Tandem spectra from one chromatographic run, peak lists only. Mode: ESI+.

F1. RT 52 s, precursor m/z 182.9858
[81.070 3]
[90.948 7]
[95.049 3]
[95.086 3]
[97.969 4]
[105.033 3]
[113.964 100]
[123.044 4]
[123.081 3]
[130.966 2]
[131.974 32]
[141.959 22]
[148.977 2]
[159.969 19]

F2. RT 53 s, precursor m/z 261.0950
[95.050 2]
[98.060 1]
[101.060 1]
[110.898 1]
[163.113 2]
[171.064 2]
[195.906 1]
[205.123 3]
[261.095 100]

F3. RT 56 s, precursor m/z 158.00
[78.997 11]
[97.008 35]
[106.992 53]
[111.968 1]
[125.003 100]
[148.018 1]
[158.002 2]

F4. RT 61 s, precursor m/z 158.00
[78.997 10]
[97.008 36]
[102.091 1]
[106.992 53]
[112.076 1]
[125.003 100]
[130.008 1]
[148.019 1]
[158.003 3]

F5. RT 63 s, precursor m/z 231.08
[84.044 2]
[164.951 13]
[166.946 16]
[182.961 8]
[184.956 16]
[189.962 28]
[192.945 62]
[207.972 40]
[210.956 30]
[213.067 2]
[213.124 2]
[215.962 2]
[225.983 2]
[231.084 100]

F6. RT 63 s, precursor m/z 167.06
[84.960 100]
[102.970 16]
[120.981 5]
[125.986 4]
[143.997 5]
[149.045 22]
[151.024 7]

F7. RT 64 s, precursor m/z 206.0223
[155.012 5]
[156.991 1]
[164.996 1]
[171.027 1]
[173.022 12]
[175.001 3]
[183.006 100]
[184.986 25]
[201.017 2]
[206.022 9]

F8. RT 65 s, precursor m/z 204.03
[126.055 2]
[138.055 2]
[153.016 6]
[154.995 1]
[163.001 2]
[171.026 11]
[173.006 4]
[181.011 100]
[182.990 15]
[204.027 4]

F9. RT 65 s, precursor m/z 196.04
[113.964 2]
[153.016 2]
[155.012 37]
[156.991 3]
[171.027 5]
[172.975 2]
[173.022 100]
[175.001 23]
[178.027 17]
[178.086 1]
[190.985 3]
[191.033 1]
[193.011 2]
[196.038 47]

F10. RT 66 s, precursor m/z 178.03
[88.021 6]
[91.054 7]
[113.963 2]
[118.086 2]
[119.049 23]
[131.974 2]
[153.016 4]
[155.011 33]
[156.991 4]
[160.039 5]
[171.026 10]
[172.952 2]
[173.022 100]
[175.001 27]

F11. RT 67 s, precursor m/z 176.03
[78.997 8]
[97.008 24]
[106.992 61]
[112.076 4]
[120.081 2]
[125.003 100]
[130.008 2]
[148.019 2]
[153.016 32]
[154.995 5]
[158.003 32]
[171.026 81]
[173.006 19]

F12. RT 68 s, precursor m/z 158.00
[78.997 12]
[97.008 34]
[102.091 1]
[106.992 54]
[111.968 2]
[125.003 100]
[130.008 1]
[148.018 1]
[158.003 2]

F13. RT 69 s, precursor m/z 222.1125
[91.054 8]
[118.041 1]
[119.049 18]
[135.044 6]
[158.081 6]
[163.039 6]
[163.075 1]
[178.123 21]
[181.011 2]
[204.101 8]
[222.113 100]

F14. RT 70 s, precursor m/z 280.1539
[97.028 1]
[97.982 1]
[199.934 1]
[214.903 1]
[218.929 1]
[256.908 1]
[262.107 3]
[262.144 2]
[280.155 100]

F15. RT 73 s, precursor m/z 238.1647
[88.076 9]
[89.059 3]
[100.983 1]
[133.085 1]
[158.842 1]
[192.064 1]
[192.101 1]
[195.121 3]
[214.921 1]
[220.095 4]
[220.131 3]
[238.163 100]

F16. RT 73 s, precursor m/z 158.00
[78.997 12]
[97.008 36]
[106.992 55]
[111.968 2]
[112.076 1]
[125.003 100]
[130.008 1]
[148.019 2]
[158.003 2]

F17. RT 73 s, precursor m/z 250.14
[111.043 1]
[115.993 1]
[127.160 1]
[185.928 1]
[203.938 2]
[204.101 2]
[208.944 4]
[222.111 2]
[226.954 6]
[232.097 3]
[232.133 4]
[250.144 100]

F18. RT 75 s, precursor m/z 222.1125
[91.054 6]
[119.049 18]
[135.044 5]
[140.067 1]
[163.039 8]
[163.075 2]
[178.086 2]
[178.122 25]
[190.059 1]
[190.107 2]
[204.066 1]
[204.102 2]
[204.122 2]
[222.113 100]

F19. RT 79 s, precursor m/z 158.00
[78.997 11]
[97.008 34]
[102.091 1]
[106.992 53]
[111.969 1]
[125.003 100]
[148.018 2]
[158.003 2]

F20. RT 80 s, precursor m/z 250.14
[82.909 1]
[87.055 3]
[183.033 1]
[185.928 1]
[190.123 1]
[192.101 1]
[203.938 5]
[208.944 4]
[214.812 1]
[226.954 5]
[232.096 4]
[232.133 6]
[233.093 1]
[250.143 100]

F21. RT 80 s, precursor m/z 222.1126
[90.946 1]
[91.054 6]
[119.049 19]
[134.096 1]
[135.044 7]
[163.039 13]
[176.071 2]
[178.122 22]
[190.107 2]
[204.102 2]
[204.139 2]
[206.116 1]
[222.113 100]

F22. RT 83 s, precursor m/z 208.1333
[84.960 36]
[102.970 7]
[120.981 1]
[125.986 9]
[143.997 12]
[149.060 2]
[156.975 1]
[162.007 1]
[162.091 1]
[174.985 12]
[184.969 52]
[190.086 3]
[190.122 1]
[208.133 100]

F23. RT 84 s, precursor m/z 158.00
[78.997 11]
[97.008 35]
[106.992 54]
[111.968 1]
[125.003 100]
[130.008 1]
[148.018 1]
[158.003 2]

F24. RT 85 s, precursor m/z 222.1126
[91.054 8]
[111.987 1]
[118.041 2]
[119.049 27]
[133.141 1]
[135.044 8]
[158.096 1]
[163.039 17]
[163.075 2]
[178.123 26]
[204.101 4]
[204.137 2]
[222.113 100]

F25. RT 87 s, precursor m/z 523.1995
[231.084 12]
[247.248 1]
[377.142 53]
[523.200 100]

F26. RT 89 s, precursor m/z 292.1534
[141.042 1]
[162.091 1]
[170.058 1]
[214.088 1]
[248.961 1]
[274.115 1]
[274.144 2]
[275.140 1]
[292.155 100]

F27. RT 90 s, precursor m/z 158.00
[76.040 3]
[78.997 10]
[83.086 2]
[97.008 35]
[106.992 53]
[111.968 1]
[125.003 100]
[148.019 1]
[158.003 3]

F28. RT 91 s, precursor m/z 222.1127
[91.054 9]
[107.049 1]
[119.049 21]
[135.044 10]
[163.039 15]
[163.075 2]
[176.107 2]
[176.143 1]
[178.087 1]
[178.122 25]
[184.068 1]
[204.102 6]
[204.138 7]
[222.113 100]

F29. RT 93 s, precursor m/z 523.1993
[101.023 1]
[166.885 1]
[184.098 1]
[231.084 10]
[277.234 1]
[293.904 1]
[331.824 1]
[373.833 1]
[377.142 40]
[523.201 100]

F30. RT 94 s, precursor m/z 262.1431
[87.915 1]
[95.050 1]
[115.099 1]
[153.055 1]
[202.108 2]
[216.137 1]
[244.135 2]
[244.170 1]
[262.144 100]

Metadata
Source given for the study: environmental samples
Instrument: Q Exactive
Material: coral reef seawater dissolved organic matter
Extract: PPL solid phase extraction
Setting: coral reef
Title: Coral Reef DOM - HRAMP
